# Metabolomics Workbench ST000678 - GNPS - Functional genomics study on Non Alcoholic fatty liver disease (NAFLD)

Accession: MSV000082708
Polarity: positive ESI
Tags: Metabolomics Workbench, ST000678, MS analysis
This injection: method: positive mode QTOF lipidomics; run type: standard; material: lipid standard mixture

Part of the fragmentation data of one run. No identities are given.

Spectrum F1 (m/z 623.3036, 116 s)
strong (>30%): 623.297
medium (5-30%): 104.108 492.342 507.250 563.275
weak (<5%): 86.097 297.007 297.021 430.182 448.180 448.199 460.192 496.747 504.194 504.217 529.334 593.306 605.273

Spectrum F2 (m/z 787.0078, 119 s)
strong (>30%): 532.336
medium (5-30%): 473.263 787.007

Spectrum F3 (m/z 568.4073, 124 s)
strong (>30%): 510.355
medium (5-30%): 184.073 492.346 568.404

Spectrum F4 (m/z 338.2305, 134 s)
strong (>30%): 59.062
medium (5-30%): 60.066 60.085 279.163 280.099 321.288
weak (<5%): 60.057 88.114 101.061 149.025 256.970 279.085

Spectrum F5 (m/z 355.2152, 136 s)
strong (>30%): 295.194
medium (5-30%): 355.215
weak (<5%): 149.022 296.198

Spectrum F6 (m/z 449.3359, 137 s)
strong (>30%): 59.062 449.337
medium (5-30%): 171.151
weak (<5%): 88.116 102.128 194.119 295.193 388.950 431.286

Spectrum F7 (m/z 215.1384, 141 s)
strong (>30%): 89.036 113.950 154.975 173.967 215.136
medium (5-30%): 114.087 131.080 154.933 155.084 155.993 173.124 173.135 180.061
weak (<5%): 85.045

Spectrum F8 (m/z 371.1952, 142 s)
strong (>30%): 59.062 371.193
medium (5-30%): 129.052 164.952 166.955 268.979 353.289
weak (<5%): 268.962

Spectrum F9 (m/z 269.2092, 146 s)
strong (>30%): 166.953 269.207
medium (5-30%): 104.992 137.132 164.953 168.155 173.138 181.086 184.965 187.004 210.156 211.088 211.126 227.129 233.188 251.172 251.205 252.137

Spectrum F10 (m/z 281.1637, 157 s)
strong (>30%): 149.022 150.026 151.029 281.165
medium (5-30%): 121.032 206.091 207.091
weak (<5%): 122.030 123.032

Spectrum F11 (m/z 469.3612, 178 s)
strong (>30%): 460.849 469.363
medium (5-30%): 89.061 133.084 177.112 459.279 467.843
weak (<5%): 57.070 73.066 284.181 340.207 415.265

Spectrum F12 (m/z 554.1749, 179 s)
strong (>30%): 355.071 371.100
medium (5-30%): 207.032 223.063 266.997 281.051 297.085 519.131 537.148 554.179
weak (<5%): 341.017

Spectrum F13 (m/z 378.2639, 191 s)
strong (>30%): 100.114 343.230 378.264
medium (5-30%): 217.055 257.986
weak (<5%): 297.021 298.982 361.337

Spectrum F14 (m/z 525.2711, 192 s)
strong (>30%): 465.247 525.267
medium (5-30%): 213.005 391.213 405.225
weak (<5%): 367.290

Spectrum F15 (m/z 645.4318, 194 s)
strong (>30%): 301.140
medium (5-30%): 367.281 645.433

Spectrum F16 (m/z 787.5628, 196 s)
strong (>30%): 443.268 787.554
medium (5-30%): 309.210 383.251 635.496 653.500 727.542
weak (<5%): 401.266 443.194 727.489

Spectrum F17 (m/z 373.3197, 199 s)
strong (>30%): 129.058 130.060 131.060 259.188 271.947
medium (5-30%): 59.063 113.050

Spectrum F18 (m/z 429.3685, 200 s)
strong (>30%): 59.063 429.367
weak (<5%): 301.136

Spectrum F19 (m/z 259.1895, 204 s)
strong (>30%): 98.977 158.014
medium (5-30%): 88.115 180.977 199.039 218.068 242.141 242.197
weak (<5%): 140.069 157.016 198.955 200.127 240.994

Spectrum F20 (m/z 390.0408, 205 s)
strong (>30%): 129.054 372.318 373.319
medium (5-30%): 112.045 130.058 131.063 147.069 149.022 167.030 241.191 242.185 260.188 279.175 349.059 355.164 373.348
weak (<5%): 260.211 355.261

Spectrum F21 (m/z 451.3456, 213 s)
strong (>30%): 59.063 451.343
medium (5-30%): 60.065 391.216
weak (<5%): 60.084 88.109 149.024 173.076 301.141 433.204

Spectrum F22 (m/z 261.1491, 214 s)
strong (>30%): 98.976 99.983 139.999 159.999 160.034 184.117
medium (5-30%): 59.062 141.008 159.000

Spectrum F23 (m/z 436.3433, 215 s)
strong (>30%): 391.279 436.343
medium (5-30%): 149.023 167.035 279.159 377.122
weak (<5%): 71.091 217.051 261.039 279.146 419.349

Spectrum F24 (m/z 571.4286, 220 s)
strong (>30%): 571.427
medium (5-30%): 133.086 413.267 562.914
weak (<5%): 89.060 177.111 221.137 265.167 301.136 309.183 341.344 353.232 385.368 428.259 436.774 547.338 563.407 564.362

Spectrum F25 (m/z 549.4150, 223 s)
strong (>30%): 540.902 549.416
medium (5-30%): 133.084 317.109 489.253
weak (<5%): 89.061 177.114 204.982 221.134 341.344 377.127 385.367 414.763 447.403 490.280 508.238 532.400 547.339

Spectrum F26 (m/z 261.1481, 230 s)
strong (>30%): 98.975 140.000 159.033 159.998
medium (5-30%): 59.063 99.979 129.055 141.009 141.035 159.000 160.033 160.047 200.020 201.028
weak (<5%): 158.993 201.072 226.180

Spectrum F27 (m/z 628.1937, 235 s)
strong (>30%): 355.069 371.100 628.191
medium (5-30%): 207.032 223.063 266.999 281.050 297.082 341.017 429.087 445.119 593.157 611.167
weak (<5%): 241.074

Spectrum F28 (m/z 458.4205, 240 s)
strong (>30%): 88.113 441.323 458.418
medium (5-30%): 315.180 398.297 423.310
weak (<5%): 153.020 441.385

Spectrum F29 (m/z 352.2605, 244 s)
strong (>30%): 74.098
medium (5-30%): 279.092 335.276
weak (<5%): 59.064 270.279 292.191 317.202 335.198

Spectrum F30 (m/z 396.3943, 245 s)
strong (>30%): 59.063 396.395
medium (5-30%): 88.111 88.121 118.118 158.118 265.171 295.199 336.136 355.212 379.307 379.324
weak (<5%): 117.103
